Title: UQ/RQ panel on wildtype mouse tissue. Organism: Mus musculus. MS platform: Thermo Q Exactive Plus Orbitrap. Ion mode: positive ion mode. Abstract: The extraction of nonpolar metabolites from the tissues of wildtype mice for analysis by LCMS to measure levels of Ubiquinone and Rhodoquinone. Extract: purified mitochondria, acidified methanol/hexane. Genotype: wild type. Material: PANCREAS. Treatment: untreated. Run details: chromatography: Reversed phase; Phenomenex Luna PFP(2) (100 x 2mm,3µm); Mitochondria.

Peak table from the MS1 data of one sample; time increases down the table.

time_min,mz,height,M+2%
5.48,808.576,2.1e4,-
5.49,824.597,6.5e4,-
5.49,786.593,3.6e4,-
5.49,822.743,3.3e4,-
5.49,723.586,2.7e4,-
5.49,765.527,2.3e4,-
5.49,840.541,2.2e4,-
5.49,870.743,2.2e4,-
5.49,810.720,2.1e4,-
5.50,972.766,5.4e4,29
5.50,882.766,2.8e4,-
5.50,883.734,2.4e4,-
5.50,881.765,2.3e4,-
5.50,854.729,2.3e4,-
5.51,780.554,3.5e4,-
5.51,694.675,3.1e4,-
5.51,977.718,3.0e4,-
5.51,900.756,2.8e4,-
5.51,829.712,2.8e4,-
5.51,771.563,2.4e4,-
5.52,748.718,2.2e4,-
5.53,944.767,4.4e4,-
5.53,658.515,2.8e4,-
5.53,908.802,2.1e4,-
5.54,722.496,6.1e4,-
5.54,793.575,2.6e4,-
5.54,921.733,2.2e4,-
5.55,601.466,2.4e4,-
5.56,679.678,2.5e4,-
5.57,752.524,7.0e4,-
5.57,746.565,3.4e4,-
5.57,683.634,2.4e4,-
5.57,816.651,2.4e4,-
5.58,815.662,4.1e4,-
5.58,635.465,2.9e4,-
5.58,661.505,2.5e4,-
5.60,840.692,4.6e4,-
5.60,631.640,3.7e4,-
5.60,645.497,3.2e4,-
5.60,893.694,2.4e4,-
